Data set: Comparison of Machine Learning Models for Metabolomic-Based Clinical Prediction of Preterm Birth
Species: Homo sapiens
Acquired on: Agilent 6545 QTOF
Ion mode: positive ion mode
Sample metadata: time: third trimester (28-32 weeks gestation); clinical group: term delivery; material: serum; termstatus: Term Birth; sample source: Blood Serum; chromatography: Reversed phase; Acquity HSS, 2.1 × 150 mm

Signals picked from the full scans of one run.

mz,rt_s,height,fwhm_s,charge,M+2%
189.075,198,2.0e3,4,-,-
258.169,198,3.2e3,3,1,-
250.104,198,2.7e3,4,1,-
209.078,199,6.8e3,5,1,-
272.134,199,1.5e3,3,-,-
256.115,199,1.3e3,5,-,-
225.073,199,4.5e3,8,1,-
207.073,199,2.1e3,2,-,-
222.111,199,9.8e2,9,-,-
197.128,199,1.3e3,3,-,-
136.110,200,1.0e3,10,-,-
179.084,200,1.8e3,3,-,-
192.097,200,1.0e3,4,-,-
205.094,200,8.9e2,4,-,-
199.059,200,3.6e3,7,-,-
180.101,200,1.5e3,4,-,-
171.062,200,1.3e3,6,-,-
280.128,200,9.1e2,4,-,-
173.018,201,2.1e3,4,-,-
582.297,201,2.0e3,4,1,-
323.156,201,5.9e3,11,1,-
351.151,201,2.1e3,7,1,-
269.119,201,1.9e3,8,-,-
378.198,201,1.3e3,3,-,-
167.996,201,1.2e3,4,-,-
254.138,201,9.5e2,10,-,-
229.104,201,6.6e3,20,-,-
127.075,201,5.8e3,3,1,-
247.048,201,2.5e3,4,-,-
277.116,201,2.2e3,7,-,-
228.123,201,1.1e3,2,-,-
115.075,201,1.1e3,4,-,-
109.064,201,9.9e2,4,-,-
267.131,202,1.4e3,4,-,-
179.067,202,1.2e3,10,-,-
145.086,202,1.2e3,4,-,-
191.029,202,1.7e3,3,-,-
260.148,202,1.2e3,6,-,-
167.067,202,1.2e3,4,-,-
169.047,202,1.1e3,3,-,-
243.182,202,4.0e3,3,-,-
289.124,202,1.7e3,5,1,-
196.095,202,1.4e3,12,-,-
418.193,202,1.2e3,4,1,-
349.138,202,1.1e3,7,1,-
485.356,202,1.1e3,3,1,-
432.209,203,5.7e3,4,1,-
241.068,203,5.0e3,5,-,-
367.182,203,3.7e3,4,1,-
184.097,203,3.6e3,3,-,-
334.172,203,3.3e3,3,1,-
163.034,203,2.4e3,3,-,-
170.081,203,1.4e3,3,-,-
237.073,203,8.7e2,5,-,-
425.188,203,2.0e3,3,1,-
202.107,203,1.9e3,3,-,-
368.152,203,1.3e3,6,-,-
193.084,203,9.1e2,4,-,-
228.126,203,8.8e2,3,-,-
227.088,203,6.6e3,4,1,-
321.142,203,5.5e3,3,1,-
395.177,203,2.0e3,5,1,-
437.310,203,1.5e3,3,1,-
180.063,203,1.2e3,7,-,-
316.162,203,1.2e3,7,-,-
243.684,203,1.1e3,3,-,-
168.101,204,8.6e2,5,-,-
249.156,204,5.5e3,3,1,-
120.080,204,3.7e3,4,1,-
299.159,204,2.1e3,3,1,-
189.123,204,1.5e3,3,-,-
61.007,204,1.1e3,26,-,-
358.182,204,9.5e2,3,-,-
253.154,204,9.5e2,7,-,-
298.096,204,9.3e2,3,-,-
139.051,205,3.9e3,3,-,-
256.174,205,2.4e3,3,-,-
323.100,205,1.7e3,3,1,-
233.089,205,1.5e3,3,-,-
202.086,205,1.5e3,3,-,-
102.091,205,8.6e2,4,-,-
73.064,205,2.9e3,3,-,-
133.051,205,2.0e3,3,-,-
89.059,205,1.9e3,3,-,-
145.017,205,1.7e3,3,-,-
154.075,205,1.6e3,2,-,-
291.177,205,8.9e2,2,-,-
166.084,206,4.8e3,4,1,-
219.053,206,4.7e3,4,-,-
87.028,206,3.0e3,3,-,-
569.291,206,2.1e3,4,-,-
107.541,206,1.2e3,3,-,-
126.091,206,8.8e2,3,-,-
111.043,206,2.6e3,3,-,-
167.002,206,2.2e3,3,-,-
144.101,206,2.0e3,3,-,-
285.149,206,8.6e2,3,-,-
172.133,206,1.7e3,3,-,-
151.038,206,9.5e2,4,-,-
117.102,207,3.8e3,4,-,-
346.174,207,1.2e3,7,-,-
241.154,207,1.9e3,4,-,-
152.081,207,9.7e2,3,-,-
478.250,207,5.9e3,7,1,-
200.128,207,3.1e3,3,-,-
267.132,207,2.5e3,4,-,-
221.169,207,1.0e3,3,-,-
247.114,208,1.2e3,10,-,-
117.057,208,4.7e3,4,-,-
115.054,208,3.1e3,3,-,-
195.063,208,1.6e3,5,-,-
548.378,208,1.4e3,9,1,-
635.323,208,1.3e3,4,1,-
406.194,208,1.3e3,3,-,-
143.072,208,6.0e3,4,-,-
130.065,208,5.4e3,4,1,-
142.065,208,3.7e3,4,-,-
160.075,208,3.1e3,3,-,-
249.060,208,2.8e3,5,-,-
302.146,208,2.6e3,3,-,-
289.048,208,1.5e3,4,-,-
203.053,208,1.2e3,6,-,-
379.182,208,1.2e3,4,1,-
447.132,208,1.1e3,3,-,-
633.309,208,1.0e3,10,-,-
304.162,208,8.8e2,3,-,-
91.054,209,2.4e3,4,-,-
270.096,209,1.2e3,5,-,-
462.219,209,1.1e3,11,-,-
335.089,209,1.0e3,5,-,-
420.209,209,9.9e2,7,-,-
651.221,209,8.4e2,2,1,-
243.044,209,8.3e2,4,-,-
301.125,209,2.7e3,5,-,-
238.106,209,2.1e3,6,1,-
432.218,209,1.7e3,2,-,-
122.026,209,9.3e2,5,-,-
515.282,210,3.7e3,3,1,-
200.089,210,3.7e3,4,-,-
531.277,210,9.5e2,12,1,-
208.099,210,9.1e2,3,-,-
114.091,210,3.9e3,4,-,-
464.235,210,2.9e3,4,1,-
178.133,210,2.3e3,5,-,-
289.124,211,6.7e3,3,-,-
299.113,211,1.3e3,4,-,-
315.140,211,1.2e3,11,-,-
498.267,211,1.1e3,8,1,-
161.065,211,9.1e2,3,-,-
172.052,211,4.0e3,3,1,34
269.098,211,3.5e3,4,-,-
197.128,212,2.3e3,7,1,-
237.159,212,1.8e3,3,-,-
209.137,212,1.1e3,3,-,-
255.129,212,1.0e3,4,-,-
262.105,212,9.8e2,5,-,-
281.112,212,6.9e3,3,1,-
178.084,212,2.9e3,15,1,-
240.122,212,2.5e3,5,-,-
258.109,212,1.8e3,4,-,-
168.064,212,1.3e3,5,-,-
173.107,212,1.2e3,3,-,-
124.046,212,8.3e2,5,-,-
189.123,212,3.6e3,3,1,-
602.312,212,2.3e3,3,1,-
102.091,212,1.3e3,4,-,-
199.156,212,1.1e3,4,2,-
289.088,212,1.0e3,4,-,-
267.126,212,1.0e3,7,-,-
153.091,212,8.3e2,5,-,-
233.063,213,3.0e3,3,-,-
177.051,213,1.2e3,5,-,-
115.075,213,1.2e3,4,-,-
388.182,213,1.3e3,4,-,-
255.083,213,9.3e2,8,-,-
144.174,213,5.7e3,4,1,-
167.067,213,2.9e3,4,-,-
224.591,213,9.4e2,7,-,-
337.172,214,3.5e3,4,1,-
271.114,214,2.9e3,8,1,-
171.062,214,1.6e3,4,-,-
273.130,214,9.8e2,4,-,-
556.308,214,1.5e3,10,1,-
113.060,214,4.5e3,4,1,-
291.133,214,1.8e3,5,-,-
96.520,214,1.6e3,4,-,-
226.015,214,1.1e3,4,-,-
97.991,214,8.3e2,5,-,-
261.142,215,6.7e3,2,-,-
261.124,215,6.1e3,3,1,-
105.525,215,4.6e3,3,-,-
153.052,215,4.4e3,4,1,-
305.096,215,3.9e3,3,1,-
327.078,215,2.7e3,2,1,-
150.043,215,2.5e3,3,2,-
299.078,215,1.4e3,2,-,-
575.303,215,1.1e3,7,-,-
193.046,215,9.7e2,8,-,-
151.032,215,6.1e3,4,1,-
126.091,215,3.6e3,3,-,-
